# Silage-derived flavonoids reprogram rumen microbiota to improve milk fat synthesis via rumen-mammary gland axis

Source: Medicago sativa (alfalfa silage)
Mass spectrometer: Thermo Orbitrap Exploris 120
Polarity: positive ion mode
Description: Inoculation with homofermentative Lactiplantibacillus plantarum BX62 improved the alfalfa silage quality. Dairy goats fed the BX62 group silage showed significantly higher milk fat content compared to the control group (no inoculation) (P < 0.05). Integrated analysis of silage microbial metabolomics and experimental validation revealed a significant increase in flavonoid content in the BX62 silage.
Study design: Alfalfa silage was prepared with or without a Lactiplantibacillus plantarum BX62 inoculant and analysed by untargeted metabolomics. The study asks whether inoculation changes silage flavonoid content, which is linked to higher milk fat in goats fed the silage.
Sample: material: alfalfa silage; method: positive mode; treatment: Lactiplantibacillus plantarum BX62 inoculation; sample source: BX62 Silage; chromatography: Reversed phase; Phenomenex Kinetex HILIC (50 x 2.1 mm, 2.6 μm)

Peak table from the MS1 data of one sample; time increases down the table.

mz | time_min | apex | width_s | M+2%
263.1391 | 2.57 | 6.1e6 | 4 | -
306.1913 | 2.57 | 2.7e6 | 5 | 10
408.2251 | 2.57 | 2.5e6 | 4 | -
215.1253 | 2.57 | 2.0e6 | 6 | -
463.1567 | 2.57 | 1.3e6 | 4 | -
220.1193 | 2.58 | 1.6e6 | 6 | -
265.1161 | 2.58 | 5.3e6 | 11 | -
211.1305 | 2.59 | 9.0e6 | 4 | -
153.1273 | 2.59 | 6.4e6 | 4 | -
295.0926 | 2.59 | 1.4e6 | 9 | -
250.1299 | 2.60 | 3.4e6 | 4 | -
267.1204 | 2.60 | 3.0e6 | 8 | -
193.0861 | 2.60 | 1.4e6 | 4 | -
257.1860 | 2.60 | 3.2e6 | 3 | -
128.1070 | 2.60 | 3.1e6 | 6 | -
156.1018 | 2.60 | 1.7e6 | 6 | -
251.1141 | 2.60 | 1.3e6 | 3 | -
318.1813 | 2.61 | 7.4e6 | 4 | -
197.0808 | 2.61 | 5.2e6 | 4 | -
311.1467 | 2.61 | 3.2e6 | 15 | -
597.1819 | 2.61 | 2.3e6 | 4 | -
305.0633 | 2.61 | 1.4e6 | 11 | -
351.1583 | 2.62 | 5.3e6 | 8 | -
171.1015 | 2.62 | 1.3e6 | 4 | -
225.1099 | 2.62 | 1.3e6 | 4 | -
500.1936 | 2.62 | 2.1e6 | 4 | -
234.1348 | 2.62 | 1.4e6 | 7 | -
179.0338 | 2.63 | 4.6e6 | 4 | -
179.1065 | 2.63 | 2.1e6 | 3 | -
204.1230 | 2.64 | 7.1e6 | 7 | -
226.1050 | 2.64 | 5.6e6 | 9 | -
90.5257 | 2.64 | 3.5e6 | 139 | -
584.2723 | 2.64 | 1.5e6 | 3 | -
158.1174 | 2.64 | 1.4e6 | 9 | -
223.1328 | 2.64 | 1.4e6 | 4 | -
232.1906 | 2.64 | 7.1e6 | 4 | -
351.0688 | 2.64 | 5.4e6 | 5 | -
227.0914 | 2.64 | 5.3e6 | 3 | -
407.1814 | 2.64 | 3.3e6 | 3 | -
392.2296 | 2.64 | 2.4e6 | 5 | -
311.0763 | 2.64 | 2.0e6 | 4 | -
305.2224 | 2.64 | 2.0e6 | 10 | -
262.1284 | 2.64 | 1.4e6 | 4 | -
408.1803 | 2.65 | 3.9e6 | 5 | -
429.1635 | 2.65 | 3.1e6 | 3 | -
332.1129 | 2.65 | 1.9e6 | 6 | -
244.0967 | 2.65 | 1.3e6 | 3 | -
697.2722 | 2.66 | 6.9e6 | 7 | 11
231.1127 | 2.66 | 4.1e6 | 4 | -
375.1269 | 2.66 | 2.3e6 | 6 | -
239.1277 | 2.66 | 1.9e6 | 7 | -
346.2348 | 2.66 | 1.4e6 | 5 | -
255.1226 | 2.67 | 9.2e6 | 3 | -
503.3066 | 2.67 | 8.8e6 | 3 | 6
237.1121 | 2.67 | 6.5e6 | 3 | -
163.0752 | 2.67 | 3.5e6 | 3 | -
293.0786 | 2.67 | 2.9e6 | 3 | -
332.2067 | 2.67 | 1.5e6 | 4 | -
289.0820 | 2.67 | 1.5e6 | 5 | -
271.0712 | 2.68 | 1.9e6 | 5 | -
308.2221 | 2.68 | 1.8e6 | 4 | -
304.1292 | 2.68 | 1.4e6 | 3 | -
559.2156 | 2.68 | 6.0e6 | 3 | 12
280.1068 | 2.68 | 5.4e6 | 3 | -
227.1641 | 2.68 | 3.6e6 | 7 | -
186.1124 | 2.68 | 3.2e6 | 18 | -
801.3967 | 2.68 | 2.7e6 | 5 | -
79.0416 | 2.68 | 2.7e6 | 103 | -
389.2172 | 2.68 | 2.4e6 | 3 | -
442.2703 | 2.68 | 2.3e6 | 5 | -
166.0335 | 2.68 | 1.6e6 | 12 | -
341.1959 | 2.68 | 1.6e6 | 3 | -
245.0952 | 2.68 | 1.4e6 | 3 | -
521.2597 | 2.68 | 1.4e6 | 3 | -
393.1537 | 2.68 | 1.2e6 | 5 | -
290.0425 | 2.69 | 4.4e6 | 9 | -
73.5318 | 2.69 | 2.3e6 | 95 | -
285.1605 | 2.69 | 2.0e6 | 3 | -
193.1222 | 2.69 | 1.5e6 | 7 | -
405.6465 | 2.69 | 1.4e6 | 3 | -
345.1331 | 2.69 | 1.2e6 | 5 | -
89.5066 | 2.69 | 4.0e6 | 71 | -
670.3287 | 2.69 | 2.9e6 | 3 | -
234.0760 | 2.69 | 2.3e6 | 8 | -
251.1255 | 2.69 | 1.9e6 | 3 | -
347.0327 | 2.69 | 1.3e6 | 11 | -
585.2888 | 2.70 | 7.9e6 | 3 | 11
547.3328 | 2.70 | 5.0e6 | 3 | -
257.1382 | 2.70 | 3.0e6 | 4 | -
675.2842 | 2.70 | 2.2e6 | 3 | -
279.1203 | 2.71 | 6.8e6 | 4 | -
330.1734 | 2.71 | 6.8e6 | 4 | -
207.0845 | 2.71 | 1.5e6 | 10 | -
341.1384 | 2.71 | 3.0e6 | 5 | -
344.2545 | 2.71 | 2.0e6 | 5 | -
524.1395 | 2.71 | 1.9e6 | 4 | -
214.1073 | 2.72 | 9.1e6 | 9 | 12
174.1123 | 2.72 | 8.6e6 | 5 | -
86.0963 | 2.72 | 8.5e6 | 21 | -
207.1379 | 2.72 | 6.5e6 | 3 | -
